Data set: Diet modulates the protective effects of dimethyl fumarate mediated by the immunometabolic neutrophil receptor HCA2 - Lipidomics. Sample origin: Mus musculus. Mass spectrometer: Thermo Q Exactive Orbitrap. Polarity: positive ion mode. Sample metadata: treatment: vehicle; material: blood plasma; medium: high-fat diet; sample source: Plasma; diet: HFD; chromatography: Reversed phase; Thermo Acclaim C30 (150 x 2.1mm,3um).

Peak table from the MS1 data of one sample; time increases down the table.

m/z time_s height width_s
915.7808 1165 5.7e5 15
999.7371 1167 5.3e6 13
1821.4848 1167 4.1e6 16
907.7550 1167 2.0e6 28
860.7314 1167 8.4e5 16
1826.4394 1170 1.0e7 16
1800.4235 1170 5.8e6 13
872.7509 1170 1.2e6 16
940.7903 1170 6.6e5 26
1776.4231 1173 9.3e6 15
877.7265 1173 8.4e6 15
915.6816 1173 7.3e6 10
1750.4095 1173 6.2e6 10
740.6746 1173 3.5e6 10
369.3502 1173 3.4e6 13
936.7766 1173 3.0e6 10
1724.3946 1173 2.9e6 8
851.7110 1173 2.7e6 23
935.7797 1173 2.2e6 21
772.6492 1173 1.7e6 10
549.4865 1173 1.2e6 13
1852.4576 1175 3.9e6 13
1771.4707 1175 3.5e6 18
1674.3798 1175 2.9e6 10
1745.4556 1175 1.7e6 13
706.6121 1175 1.4e6 13
711.5667 1175 1.3e6 13
891.6658 1175 1.1e6 10
920.6924 1178 8.9e6 13
1700.3940 1178 8.1e6 13
932.7672 1178 7.5e6 13
1721.4548 1178 7.5e6 13
962.7901 1178 6.8e6 13
801.6950 1178 5.8e6 10
1797.4864 1178 4.7e6 13
1598.3486 1178 4.0e6 10
1695.4399 1178 3.9e6 10
1847.4971 1178 1.5e6 7
975.7948 1178 9.0e5 18
941.6969 1180 1.1e7 16
495.4394 1180 7.5e6 10
958.7837 1180 6.5e6 13
649.5179 1180 6.2e6 24
1873.5180 1180 6.2e6 10
1624.3627 1180 6.0e6 13
1020.7984 1180 5.8e6 13
993.7119 1180 5.6e6 13
991.7126 1180 5.0e6 13
856.7372 1180 4.5e6 26
961.7942 1180 4.2e6 13
906.7524 1180 3.8e6 29
1929.4923 1180 2.3e6 13
839.6503 1180 2.3e6 10
1012.8053 1180 2.2e6 16
1129.6860 1180 2.2e6 10
1619.4087 1180 1.9e6 10
1011.8099 1180 1.7e6 10
673.5171 1180 1.5e6 16
955.7628 1180 1.4e6 10
859.7485 1180 1.2e6 10
984.6845 1180 7.9e5 16
1650.3806 1183 6.9e6 10
1747.4699 1183 5.3e6 13
1645.4248 1183 2.6e6 8
545.4547 1183 1.7e6 32
990.8085 1183 6.3e5 18
1752.4230 1186 1.1e7 10
827.7118 1186 9.4e6 14
1773.4874 1186 7.2e6 14
1676.3956 1186 6.8e6 8
891.6815 1186 5.7e6 11
1697.4527 1186 5.4e6 18
1671.4415 1186 3.6e6 16
1723.4679 1188 8.7e6 21
871.6689 1188 3.0e6 24
621.4873 1188 1.1e6 11
938.7931 1194 1.1e7 11
917.6967 1194 1.0e7 16
937.7941 1194 8.1e6 13
969.7140 1194 7.9e6 16
1001.7533 1194 5.2e6 19
571.4705 1194 3.7e6 16
914.7768 1194 3.1e6 16
888.7663 1194 2.0e6 19
887.7093 1194 1.1e6 22
617.5123 1194 1.0e6 26
1022.8164 1196 1.1e7 13
913.7227 1196 1.3e6 19
1880.4866 1199 1.1e7 11
1875.5353 1199 8.2e6 11
967.7135 1199 6.7e6 13
1851.5339 1199 6.3e6 27
647.5018 1199 5.8e6 11
988.8080 1199 5.7e6 13
987.8129 1199 4.1e6 13
1850.5246 1199 3.4e6 11
1902.5553 1199 2.2e6 11
1908.5131 1199 1.8e6 14
1799.5046 1202 9.6e6 22
832.7371 1202 8.7e6 14
